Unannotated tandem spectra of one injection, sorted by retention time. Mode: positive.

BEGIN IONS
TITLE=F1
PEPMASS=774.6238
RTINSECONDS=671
185.081 5
267.181 4
269.035 4
309.281 10
347.145 4
400.973 6
579.357 6
599.504 5
705.475 4
714.564 4
717.545 4
739.164 4
739.419 4
744.838 4
770.565 4
772.599 7
772.683 6
774.622 100
END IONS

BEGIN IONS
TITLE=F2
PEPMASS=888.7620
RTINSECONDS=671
243.207 92
261.219 33
277.214 62
278.218 35
317.209 41
337.277 38
541.235 29
573.493 59
574.484 31
575.509 100
576.513 57
577.520 42
578.518 36
589.476 73
597.488 96
615.251 54
637.469 30
885.752 34
END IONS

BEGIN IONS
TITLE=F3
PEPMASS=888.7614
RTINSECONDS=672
231.209 22
277.217 54
307.256 21
541.455 20
573.486 66
575.505 100
577.516 32
590.483 31
597.496 46
599.506 38
615.498 50
616.489 25
758.614 44
854.743 20
858.714 21
884.717 38
885.736 44
886.666 27
END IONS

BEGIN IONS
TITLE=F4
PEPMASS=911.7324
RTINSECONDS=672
206.158 22
218.160 16
305.982 17
337.271 17
387.229 13
415.033 15
597.489 14
600.497 22
601.515 41
613.491 16
615.498 58
616.514 40
618.524 23
769.578 12
780.568 26
860.567 13
909.713 34
911.741 100
END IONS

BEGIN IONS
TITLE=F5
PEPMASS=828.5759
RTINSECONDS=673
271.116 12
312.326 14
378.257 14
391.323 13
455.208 13
576.496 19
579.357 58
653.455 16
671.529 26
705.506 100
706.499 43
747.397 13
748.394 14
749.092 13
758.588 23
759.589 28
825.812 21
826.614 14
END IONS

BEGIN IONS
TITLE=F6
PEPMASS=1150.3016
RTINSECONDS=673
223.065 9
225.040 10
281.050 12
285.010 13
297.081 11
299.062 16
355.070 100
356.067 25
357.067 21
359.026 23
371.101 51
372.098 22
373.096 15
429.087 32
430.088 11
432.086 9
445.120 16
448.112 8
END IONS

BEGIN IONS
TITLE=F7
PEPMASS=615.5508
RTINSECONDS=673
239.095 43
268.997 24
285.008 31
286.014 22
287.006 48
288.009 19
299.061 44
300.064 31
301.059 31
332.292 63
355.068 41
356.074 53
357.069 100
358.066 47
402.982 33
420.994 46
421.987 24
615.559 49
END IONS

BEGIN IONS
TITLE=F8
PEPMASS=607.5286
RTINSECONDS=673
221.083 12
239.094 30
266.999 15
268.979 11
281.051 13
285.009 42
286.008 6
299.061 41
300.062 5
303.019 6
344.975 10
355.069 100
356.070 14
373.077 7
400.984 10
415.035 10
418.994 14
607.522 13
END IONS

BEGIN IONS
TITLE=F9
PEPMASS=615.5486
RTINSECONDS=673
239.093 81
240.100 39
241.093 28
266.998 34
268.990 29
285.009 54
286.008 35
287.005 74
299.061 37
301.060 77
332.292 97
333.296 36
355.067 56
356.072 61
357.067 100
358.071 49
402.985 48
615.548 67
END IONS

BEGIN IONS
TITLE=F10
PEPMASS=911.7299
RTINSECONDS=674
204.130 15
259.219 12
264.263 12
279.229 16
549.482 17
597.483 22
600.508 14
601.519 34
613.476 11
615.493 29
617.507 19
618.501 14
782.591 13
821.610 21
908.709 14
909.715 46
909.790 17
911.726 100
END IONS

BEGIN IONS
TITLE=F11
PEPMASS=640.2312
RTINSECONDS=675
202.163 5
208.038 5
223.066 6
225.051 5
227.068 5
235.754 5
237.077 100
238.073 8
310.316 13
311.099 7
358.307 5
386.344 20
387.343 9
572.976 5
621.462 5
623.613 5
637.532 5
637.631 6
END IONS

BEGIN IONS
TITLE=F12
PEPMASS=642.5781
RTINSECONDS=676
237.078 20
238.077 13
283.038 8
336.327 12
338.357 8
362.337 20
364.362 19
386.337 43
387.347 13
392.261 12
429.012 8
532.492 9
597.574 10
617.412 11
631.407 9
639.467 9
640.568 10
642.576 100
END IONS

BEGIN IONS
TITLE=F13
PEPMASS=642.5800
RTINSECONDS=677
237.079 4
250.215 7
282.270 5
311.095 4
363.345 5
364.358 11
386.337 61
387.339 6
430.292 5
449.459 5
509.474 6
516.433 7
517.332 5
556.527 5
640.406 6
640.573 6
640.647 10
642.577 100
END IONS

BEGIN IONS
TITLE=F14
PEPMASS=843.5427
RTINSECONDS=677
267.003 17
363.184 12
471.000 10
477.282 11
503.245 47
504.267 10
521.259 24
565.244 100
566.244 50
567.267 10
695.512 22
705.494 17
706.528 11
727.472 75
728.489 35
783.596 10
841.609 11
843.548 16
END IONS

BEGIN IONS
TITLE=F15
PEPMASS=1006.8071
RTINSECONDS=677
291.270 12
301.071 9
309.198 10
309.279 89
309.317 12
310.287 18
311.295 100
312.301 18
327.206 18
353.309 20
355.319 9
408.158 9
629.238 8
676.686 10
727.497 10
757.532 8
1003.740 26
1004.748 20
END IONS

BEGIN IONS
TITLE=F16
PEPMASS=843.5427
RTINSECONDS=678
267.001 4
475.791 4
503.240 45
504.241 21
521.253 8
564.237 5
565.245 100
566.245 35
567.241 10
695.510 4
696.522 4
705.494 5
727.484 12
728.489 7
782.602 9
783.593 7
841.673 4
843.546 4
END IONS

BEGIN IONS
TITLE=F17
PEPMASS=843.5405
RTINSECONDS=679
221.207 4
266.998 4
477.269 5
503.243 54
504.246 9
521.253 9
565.245 100
566.253 29
567.247 5
576.431 3
577.520 3
696.520 4
707.514 4
708.530 4
727.471 6
727.509 5
728.490 9
843.540 15
END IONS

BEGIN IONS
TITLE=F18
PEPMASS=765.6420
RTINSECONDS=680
236.150 6
453.220 14
481.373 7
498.378 18
499.382 24
500.389 22
502.412 22
579.357 57
580.362 25
705.499 100
706.503 57
707.507 16
727.480 9
728.490 6
761.610 61
762.616 74
763.622 41
765.643 55
END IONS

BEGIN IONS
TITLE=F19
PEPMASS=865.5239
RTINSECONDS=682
204.150 7
237.078 8
293.069 14
299.063 8
355.070 27
356.065 8
357.065 12
359.027 12
429.099 8
587.227 100
588.237 27
605.237 8
727.486 12
729.494 7
747.525 9
806.565 8
807.570 12
865.529 27
END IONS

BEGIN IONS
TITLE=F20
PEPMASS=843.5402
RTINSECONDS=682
308.156 2
491.204 2
503.242 46
504.245 14
521.247 9
522.257 8
565.243 100
566.246 37
567.250 13
568.248 2
705.496 2
727.479 6
728.480 3
782.595 2
784.571 2
840.171 4
841.183 4
843.545 5
END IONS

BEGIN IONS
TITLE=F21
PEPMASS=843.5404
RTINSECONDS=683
267.002 3
359.064 3
503.243 53
504.248 14
505.238 4
521.253 11
522.253 3
564.277 3
565.246 100
565.337 3
566.246 39
567.252 8
705.498 3
727.490 9
781.198 3
840.178 5
841.172 6
843.540 5
END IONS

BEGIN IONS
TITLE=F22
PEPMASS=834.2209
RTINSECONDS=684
223.063 15
281.049 21
285.010 16
299.060 59
300.060 13
301.059 11
341.015 12
355.070 100
356.070 40
357.070 21
359.028 31
360.025 14
361.029 10
371.106 11
415.033 11
429.084 15
430.089 11
705.498 15
END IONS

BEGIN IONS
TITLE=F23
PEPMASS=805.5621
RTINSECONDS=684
237.072 7
265.256 10
526.358 9
601.520 16
602.521 23
621.487 10
622.493 9
623.502 100
624.503 36
645.548 8
745.471 8
747.491 66
748.491 48
749.484 9
751.491 7
782.067 7
802.688 8
803.570 9
END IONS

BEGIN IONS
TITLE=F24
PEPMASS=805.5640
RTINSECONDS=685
214.131 9
223.072 10
338.168 9
370.213 10
465.240 11
579.362 17
601.512 36
602.536 30
621.476 17
623.498 100
624.494 66
705.500 14
707.508 13
719.453 9
747.489 60
748.503 44
802.659 11
803.627 18
END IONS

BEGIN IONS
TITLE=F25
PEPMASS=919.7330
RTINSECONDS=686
205.121 6
213.137 4
216.145 4
217.104 24
218.106 6
318.213 5
319.222 5
355.067 6
359.035 4
639.280 6
639.499 5
640.498 7
789.980 6
886.548 5
916.711 9
917.658 5
917.725 9
919.732 100
END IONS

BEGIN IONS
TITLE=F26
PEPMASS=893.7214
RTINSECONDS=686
205.159 6
277.209 5
283.263 9
311.294 22
312.299 6
319.220 15
482.392 6
573.497 8
577.530 6
592.492 6
613.477 8
617.513 7
637.477 11
639.492 10
889.669 8
890.683 11
891.697 31
893.719 100
END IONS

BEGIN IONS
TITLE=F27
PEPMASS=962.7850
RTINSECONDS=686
238.109 6
263.160 7
273.202 7
309.276 93
310.281 23
311.295 100
311.385 7
312.297 26
390.163 7
513.214 6
728.493 6
830.681 6
877.693 7
895.734 9
958.757 7
959.701 7
960.177 18
962.786 16
END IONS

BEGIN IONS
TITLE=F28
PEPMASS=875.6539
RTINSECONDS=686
353.323 7
592.262 13
593.273 28
594.275 18
705.504 11
728.481 11
747.480 9
747.526 8
806.566 13
807.549 9
807.579 13
817.736 8
871.579 10
872.578 14
873.210 10
873.576 10
873.646 31
875.654 100
END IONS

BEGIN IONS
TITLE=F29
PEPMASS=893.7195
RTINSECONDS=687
188.078 6
193.189 7
283.261 34
284.269 11
311.293 57
312.297 13
317.202 12
317.241 7
319.222 6
539.240 12
599.499 17
613.483 16
616.251 7
637.480 10
639.493 10
889.682 7
891.708 50
893.720 100
END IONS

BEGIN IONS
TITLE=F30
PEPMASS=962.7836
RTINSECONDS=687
288.008 6
309.279 97
310.279 27
311.295 100
312.297 30
313.302 7
355.332 7
390.153 8
408.160 9
577.531 8
684.540 6
727.478 6
892.693 7
958.838 6
959.675 7
960.174 8
960.668 10
962.791 16
END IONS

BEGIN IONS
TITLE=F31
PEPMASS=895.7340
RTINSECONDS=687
190.133 5
259.207 5
283.260 32
284.272 5
311.294 19
312.290 10
540.240 5
599.503 5
600.504 7
615.263 6
619.388 5
639.470 7
891.695 7
892.641 5
892.701 19
893.718 75
893.832 5
895.734 100
END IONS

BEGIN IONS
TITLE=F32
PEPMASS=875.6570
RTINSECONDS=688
173.086 12
215.119 12
575.503 9
579.436 10
593.271 25
595.279 22
727.462 9
763.524 13
764.534 14
806.565 19
807.572 18
817.731 15
871.581 14
872.169 17
872.568 23
873.550 12
873.630 23
875.659 100
END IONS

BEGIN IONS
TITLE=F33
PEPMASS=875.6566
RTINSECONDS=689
342.009 7
534.265 13
579.359 12
592.268 8
593.275 27
594.286 17
706.500 9
727.490 14
747.484 10
763.529 12
786.689 7
806.570 34
808.572 7
872.568 17
873.079 7
873.566 9
873.662 15
875.658 100
END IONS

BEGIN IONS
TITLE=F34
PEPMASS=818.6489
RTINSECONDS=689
362.341 5
550.422 7
576.384 7
577.528 5
579.362 5
660.529 5
662.530 10
663.531 4
671.523 7
673.517 4
705.491 14
706.524 19
706.601 5
707.529 12
758.600 11
759.587 8
760.604 5
818.648 100
END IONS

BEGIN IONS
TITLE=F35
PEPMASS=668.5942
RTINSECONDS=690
173.128 9
262.150 6
280.293 7
306.244 6
355.063 7
359.034 7
364.358 22
365.364 9
386.338 59
387.344 14
429.088 7
431.086 6
433.085 7
509.388 13
665.473 6
666.587 12
666.772 8
668.588 100
END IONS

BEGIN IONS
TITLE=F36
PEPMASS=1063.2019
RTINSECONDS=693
338.268 7
355.071 15
357.072 6
359.053 5
373.094 5
431.082 5
471.106 5
542.113 7
549.040 6
1003.240 89
1004.247 100
1004.492 5
1005.245 92
1006.242 61
1007.251 21
1008.222 5
1060.605 5
1060.773 6
END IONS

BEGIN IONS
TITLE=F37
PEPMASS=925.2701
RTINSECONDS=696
217.100 19
221.085 12
225.043 9
239.093 18
285.009 7
299.056 13
341.010 8
356.072 11
359.023 10
371.106 9
430.081 9
460.951 8
551.023 9
921.748 23
922.008 100
922.755 17
923.018 24
923.713 96
END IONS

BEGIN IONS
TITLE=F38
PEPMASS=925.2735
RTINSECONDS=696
217.105 21
218.107 9
221.082 9
222.084 8
223.064 7
239.093 9
299.060 5
355.070 22
373.073 7
416.036 6
429.084 7
550.022 7
920.733 13
921.753 28
922.016 100
922.763 15
923.012 39
923.711 72
END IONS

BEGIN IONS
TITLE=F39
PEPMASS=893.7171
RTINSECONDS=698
174.077 3
317.207 6
319.218 7
576.507 4
577.512 4
599.493 4
611.467 2
613.468 4
615.257 3
617.505 4
637.486 4
638.483 4
639.508 3
706.505 3
890.714 3
891.627 3
891.699 23
893.719 100
END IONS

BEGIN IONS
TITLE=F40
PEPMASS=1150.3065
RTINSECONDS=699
223.063 23
281.052 11
297.088 12
299.063 23
300.065 8
301.054 8
355.070 100
356.068 37
357.068 17
359.026 14
371.101 29
372.098 14
373.082 7
429.087 52
430.087 28
431.087 13
445.115 13
503.106 8
END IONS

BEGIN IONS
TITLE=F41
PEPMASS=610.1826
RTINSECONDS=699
223.073 12
239.094 52
240.092 15
266.994 25
269.979 12
281.050 26
285.012 16
299.060 80
344.979 13
345.973 18
355.067 100
356.071 46
374.076 13
400.986 19
402.978 12
415.034 17
459.313 13
491.072 11
END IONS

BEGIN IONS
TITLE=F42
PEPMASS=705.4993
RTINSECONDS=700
208.122 9
285.004 12
290.696 7
327.075 45
355.066 13
357.062 8
375.311 16
376.300 8
376.342 8
377.320 10
453.218 84
454.217 35
579.355 97
580.364 25
581.354 12
581.380 12
645.540 11
705.500 100
END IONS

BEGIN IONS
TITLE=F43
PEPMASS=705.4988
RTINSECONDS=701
226.042 5
281.234 5
291.122 6
305.221 6
327.073 18
328.075 6
355.068 6
363.294 6
375.304 46
376.306 15
446.354 6
453.217 66
454.219 6
579.359 84
580.369 14
581.376 8
645.553 5
705.498 100
END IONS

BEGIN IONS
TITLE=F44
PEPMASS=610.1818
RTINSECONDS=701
221.081 22
239.091 61
266.998 32
268.006 29
285.010 100
299.059 96
300.066 25
303.019 29
315.106 26
355.070 98
356.074 55
357.070 38
373.084 39
400.988 24
401.981 26
419.001 65
419.992 28
608.547 27
END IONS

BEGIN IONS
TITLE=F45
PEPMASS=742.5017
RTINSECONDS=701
236.149 3
441.366 8
456.373 5
474.381 10
475.384 12
476.382 5
477.375 5
498.385 6
500.387 8
501.397 4
599.501 6
738.613 61
739.481 5
739.621 35
739.690 6
740.498 5
740.619 13
742.502 100
END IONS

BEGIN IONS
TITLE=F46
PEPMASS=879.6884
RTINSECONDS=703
268.952 4
283.255 3
289.221 4
299.064 3
309.284 5
311.300 5
312.290 4
355.096 3
563.503 3
583.530 4
593.259 3
671.512 4
706.496 3
711.522 4
817.742 3
875.721 6
876.678 3
879.684 100
END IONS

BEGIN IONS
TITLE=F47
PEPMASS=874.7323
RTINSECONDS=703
309.279 88
310.282 23
311.294 100
312.300 24
533.256 13
534.266 13
575.501 9
592.260 16
593.276 20
594.278 10
617.518 10
707.656 8
747.494 9
748.492 8
806.585 16
807.570 20
871.564 20
872.572 26
END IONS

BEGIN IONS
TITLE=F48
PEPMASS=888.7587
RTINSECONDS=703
175.149 34
243.214 25
277.218 74
317.240 36
575.499 83
589.499 46
590.481 49
591.265 65
592.270 30
597.491 27
599.495 31
607.271 55
609.261 27
611.265 49
615.497 100
617.508 25
885.695 47
885.727 45
END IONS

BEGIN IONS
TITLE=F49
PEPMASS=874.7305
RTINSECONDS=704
309.281 81
310.282 15
311.294 100
312.297 27
533.255 20
592.266 10
593.264 13
594.281 13
623.493 13
705.501 7
747.488 8
748.498 7
758.591 6
806.561 14
870.713 8
871.564 15
872.577 16
872.676 6
END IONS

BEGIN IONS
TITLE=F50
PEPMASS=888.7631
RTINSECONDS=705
261.221 56
277.221 37
278.215 56
351.246 44
573.491 34
574.472 47
575.498 79
576.506 43
577.510 45
589.482 98
591.259 60
603.534 49
608.253 52
615.494 100
635.468 36
884.736 42
885.720 49
886.726 63
END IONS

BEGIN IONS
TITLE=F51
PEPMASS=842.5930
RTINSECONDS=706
264.031 20
266.999 34
417.290 22
450.312 20
579.356 18
695.513 52
696.529 18
698.535 18
719.522 100
720.520 33
721.514 41
727.488 21
728.474 20
728.536 24
782.577 61
783.604 20
817.377 18
840.620 18
END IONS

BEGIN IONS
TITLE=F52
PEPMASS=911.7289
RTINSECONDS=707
195.148 15
227.041 15
261.215 17
299.055 20
319.270 13
383.190 14
597.475 14
601.515 24
602.520 23
651.442 13
687.502 22
740.610 16
741.626 15
781.600 30
908.694 29
909.572 33
909.721 39
911.725 100
END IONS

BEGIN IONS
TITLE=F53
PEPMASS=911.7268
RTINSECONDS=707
175.078 28
306.218 20
447.339 21
461.369 19
599.489 27
615.492 37
617.509 22
627.460 26
653.472 22
724.515 19
740.603 22
781.593 50
782.609 53
783.600 32
908.703 43
909.576 23
909.711 93
911.718 100
END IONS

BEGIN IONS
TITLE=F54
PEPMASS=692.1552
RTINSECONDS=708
221.082 9
227.037 10
239.095 14
241.090 12
287.008 10
300.056 12
344.013 13
357.066 17
358.064 15
359.065 21
361.025 39
362.028 32
363.025 27
433.083 16
434.088 9
689.156 89
690.157 100
692.153 24
END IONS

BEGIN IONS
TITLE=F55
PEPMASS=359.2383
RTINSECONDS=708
343.205 10
359.240 100
END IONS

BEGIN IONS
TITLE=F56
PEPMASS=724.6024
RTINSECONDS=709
236.145 21
317.204 24
364.363 13
453.227 18
454.228 19
460.362 19
461.370 33
498.377 19
579.358 48
580.365 30
595.373 14
668.594 14
705.512 53
706.507 41
707.497 14
721.535 19
722.591 100
724.608 51
END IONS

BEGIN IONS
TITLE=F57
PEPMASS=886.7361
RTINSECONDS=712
181.950 28
263.239 29
277.217 100
278.225 27
279.232 35
335.227 27
575.515 44
576.502 28
577.516 51
589.480 96
613.481 40
614.474 32
615.530 52
669.503 27
797.629 45
798.636 81
867.736 45
884.719 72
END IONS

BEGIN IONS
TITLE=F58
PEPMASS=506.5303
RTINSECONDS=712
424.449 100
425.463 29
426.091 8
426.451 15
470.967 5
503.284 8
503.347 6
504.287 16
504.501 14
END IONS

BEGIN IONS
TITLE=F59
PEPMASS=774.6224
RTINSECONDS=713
267.176 2
284.035 2
303.020 3
355.064 3
467.227 4
480.373 3
579.356 3
593.382 6
704.654 4
706.642 4
715.429 3
719.512 15
720.508 3
739.422 4
759.512 3
771.908 3
772.607 10
774.622 100
END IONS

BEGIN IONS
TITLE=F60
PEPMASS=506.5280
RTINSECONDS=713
168.989 5
297.111 9
335.156 11
422.385 10
424.454 100
425.239 5
425.452 30
449.290 8
458.282 8
459.313 11
474.215 7
488.309 10
503.365 13
504.287 13
504.355 6
506.522 44
END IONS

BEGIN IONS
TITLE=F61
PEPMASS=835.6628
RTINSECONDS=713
217.106 14
231.178 7
259.047 6
260.099 5
262.082 7
275.205 5
299.060 7
309.280 10
309.302 5
312.288 7
377.316 7
476.016 6
580.379 7
593.381 10
719.511 11
780.548 5
831.659 5
835.661 100
END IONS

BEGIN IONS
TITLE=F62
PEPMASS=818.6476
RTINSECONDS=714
216.146 3
246.092 3
372.255 2
432.368 2
670.524 2
671.515 5
706.523 21
707.532 10
708.520 2
708.549 2
758.589 12
759.590 5
760.611 3
815.652 2
815.722 2
816.041 5
816.623 2
818.649 100
END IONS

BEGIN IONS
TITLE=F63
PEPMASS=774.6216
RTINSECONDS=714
221.082 2
286.026 3
299.066 4
355.070 11
505.097 2
509.390 3
511.391 2
519.259 2
642.590 2
688.607 2
719.517 20
720.518 2
739.421 5
741.433 3
771.641 2
772.598 5
772.756 3
774.622 100
END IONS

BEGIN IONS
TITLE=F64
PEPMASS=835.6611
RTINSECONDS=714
217.154 6
225.102 6
227.129 6
283.262 6
309.278 8
310.277 8
312.304 7
372.227 6
462.260 6
695.503 6
719.504 9
720.475 6
773.537 8
774.661 7
832.700 8
833.679 6
833.855 6
835.655 100
END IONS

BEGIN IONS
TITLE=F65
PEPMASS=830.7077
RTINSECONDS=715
309.279 92
310.280 24
311.293 100
312.297 11
356.083 11
402.987 8
410.263 10
423.351 11
601.494 9
671.519 8
705.504 12
706.504 9
716.561 8
759.586 8
760.619 12
760.815 8
828.644 12
828.742 12
END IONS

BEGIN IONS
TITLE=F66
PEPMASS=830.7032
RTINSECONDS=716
215.046 11
259.240 10
309.280 100
310.284 30
311.297 91
312.293 10
355.076 9
521.241 9
579.361 9
657.522 12
672.522 17
705.500 10
760.600 15
773.493 13
774.633 13
827.637 17
827.704 13
828.598 11
END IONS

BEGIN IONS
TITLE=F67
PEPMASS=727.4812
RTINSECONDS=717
301.294 7
353.356 6
362.335 7
368.301 6
431.281 6
460.345 6
564.502 9
603.519 6
623.686 6
628.525 6
629.605 6
668.600 18
723.605 17
724.594 17
725.487 9
725.613 11
725.766 7
727.476 100
END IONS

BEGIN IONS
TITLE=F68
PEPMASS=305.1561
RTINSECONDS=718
203.144 7
222.103 13
251.122 11
287.217 14
291.179 6
305.155 100
END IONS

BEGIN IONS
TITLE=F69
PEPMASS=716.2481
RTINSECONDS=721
225.041 3
237.079 100
238.079 20
239.084 8
241.075 4
281.049 4
311.093 4
364.364 6
437.205 3
453.217 12
461.206 6
467.242 3
577.513 8
579.355 4
593.368 7
712.616 3
713.656 3
714.583 3
END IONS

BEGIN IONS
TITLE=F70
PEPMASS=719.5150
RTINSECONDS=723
239.240 11
437.198 16
439.206 10
453.215 25
460.358 19
462.204 10
467.231 12
468.252 15
577.521 50
578.518 28
579.355 18
593.381 35
594.381 17
603.533 10
716.528 9
717.443 100
717.593 19
719.515 55
END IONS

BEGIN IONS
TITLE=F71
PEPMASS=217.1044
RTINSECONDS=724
175.103 13
177.136 16
185.107 13
192.132 14
215.129 14
217.105 100
END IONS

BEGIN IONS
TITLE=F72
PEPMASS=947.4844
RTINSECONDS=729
286.989 22
305.001 5
308.980 10
324.998 6
326.002 5
400.230 8
575.498 8
637.169 6
683.637 10
688.620 5
736.592 5
806.569 6
808.553 7
879.496 100
880.497 44
881.514 76
882.516 32
883.519 10
END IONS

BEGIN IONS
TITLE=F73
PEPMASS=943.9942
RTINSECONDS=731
265.288 6
283.018 7
326.276 8
349.003 6
434.785 6
442.407 7
549.482 6
613.233 5
642.056 6
646.615 9
664.629 8
664.659 9
682.634 100
683.550 6
683.632 56
684.641 8
748.482 6
943.990 19
END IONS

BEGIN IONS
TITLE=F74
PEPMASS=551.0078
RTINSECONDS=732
226.024 52
276.978 76
316.162 41
385.459 64
404.935 39
431.496 39
434.474 47
441.468 79
446.025 40
450.977 43
475.165 44
481.988 39
482.500 50
497.474 48
523.962 51
527.063 43
537.007 58
545.949 100
END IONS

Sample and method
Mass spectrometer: maXis
Study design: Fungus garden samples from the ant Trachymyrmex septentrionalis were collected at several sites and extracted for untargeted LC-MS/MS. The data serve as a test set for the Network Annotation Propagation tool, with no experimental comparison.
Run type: blank
Method: C18 reversed phase, ESI, maXis Q-TOF
Data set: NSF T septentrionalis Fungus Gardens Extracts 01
